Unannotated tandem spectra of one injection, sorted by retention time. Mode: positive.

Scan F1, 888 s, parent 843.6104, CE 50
655.3751 100

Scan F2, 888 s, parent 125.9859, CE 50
54.5905 47
84.9598 59
104.6155 51
108.0446 100

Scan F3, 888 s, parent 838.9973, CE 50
110.0714 100
120.0809 57
129.1031 68
203.8059 33
255.9902 30
674.6991 30

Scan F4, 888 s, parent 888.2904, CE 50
110.0710 100
129.1020 37
154.8074 30
200.1081 33
525.5961 34

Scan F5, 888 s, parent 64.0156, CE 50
43.1413 84
51.4252 87
53.2026 91
59.4218 87
60.0808 100

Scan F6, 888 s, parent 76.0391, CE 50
47.1308 71
69.7791 86
76.0394 100

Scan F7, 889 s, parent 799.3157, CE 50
481.5856 100
670.3807 96
736.7083 96

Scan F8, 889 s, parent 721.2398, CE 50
671.6118 66
714.6122 99
718.4307 100

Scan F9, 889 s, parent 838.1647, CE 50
407.9042 90
412.6384 96
421.2030 98
430.5028 91
560.1060 90
597.5232 89
632.8358 100
654.3839 100
665.8648 97
677.4322 98

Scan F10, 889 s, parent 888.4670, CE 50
110.0713 100
120.0807 37
129.1017 56
189.8728 39
593.6623 45

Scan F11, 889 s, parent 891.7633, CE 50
654.3584 100
803.7413 61

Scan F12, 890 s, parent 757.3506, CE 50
466.2805 36
553.3080 42
636.8473 48
654.3580 100
725.5052 49
738.6642 47

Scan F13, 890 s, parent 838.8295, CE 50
110.0712 100
116.1047 37
129.1018 62
259.1062 32
396.3868 40
579.1589 35
606.7061 33
612.0168 33
786.0720 34

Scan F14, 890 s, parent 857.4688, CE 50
634.2328 78
810.4108 75
855.5650 100

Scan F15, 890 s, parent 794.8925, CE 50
84.0811 58
110.0711 100
216.8463 54
292.1570 53
325.3149 60
642.1812 50

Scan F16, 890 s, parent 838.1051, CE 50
97.9240 80
110.0704 100
129.1025 93
274.4284 95

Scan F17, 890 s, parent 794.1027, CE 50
86.0964 79
109.0161 70
110.0715 100
129.1025 88
135.0620 72
451.2578 73
517.1439 67
631.2634 73
789.3735 93

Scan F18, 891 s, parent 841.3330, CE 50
400.1621 31
467.1850 32
553.3104 40
637.3326 33
654.3571 91
655.3597 28
767.4418 100
768.4365 34
772.4265 42
772.9216 27

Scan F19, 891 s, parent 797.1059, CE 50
467.1886 36
524.2500 31
538.2302 34
553.3111 53
654.3577 100
655.3636 37
749.4294 37
767.4461 76
768.4413 43
773.9323 33

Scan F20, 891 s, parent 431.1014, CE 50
84.0445 38
85.0396 32
102.0721 27
126.0344 74
130.0499 74
177.0326 100
231.0434 62
237.0277 37

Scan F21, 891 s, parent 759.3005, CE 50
699.3548 100

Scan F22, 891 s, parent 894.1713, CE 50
468.8098 99
592.8616 87
596.0333 100
612.3745 93

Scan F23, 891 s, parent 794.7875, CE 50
640.4540 100

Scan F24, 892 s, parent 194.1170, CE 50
58.0652 31
107.0488 35
135.0439 100
194.1167 65

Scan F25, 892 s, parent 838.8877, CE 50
110.0714 100
120.0808 49
129.1021 49
136.0764 26
395.1945 28
470.4426 29
614.6953 27

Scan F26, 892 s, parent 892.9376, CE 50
491.2384 78
526.0068 92
651.6420 90
749.4428 85
767.4404 100
820.4957 91

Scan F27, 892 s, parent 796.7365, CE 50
485.3840 29
513.2607 43
538.2303 32
553.3057 55
637.3160 35
654.3581 100
656.3710 49
693.3725 35
749.4372 35
767.4438 71

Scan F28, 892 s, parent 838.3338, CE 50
98.8192 43
105.8316 52
110.0710 100
136.4122 44
189.2621 46
379.1156 45

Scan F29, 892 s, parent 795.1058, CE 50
273.2604 96
322.3209 92
333.8006 100
464.0762 100
546.8964 95

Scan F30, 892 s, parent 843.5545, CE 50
654.3575 100
767.4529 58

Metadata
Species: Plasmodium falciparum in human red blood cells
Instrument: Thermo Orbitrap Exploris 240
Strain: PfD7-GFP
Health: infected
Dose: 41 µM
Time: 8 h
Material: red blood cells
Run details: chromatography: HILIC; Atlantis Premier BEH Z-HILIC (100 x 2.1mm, 1.7um)
Dataset: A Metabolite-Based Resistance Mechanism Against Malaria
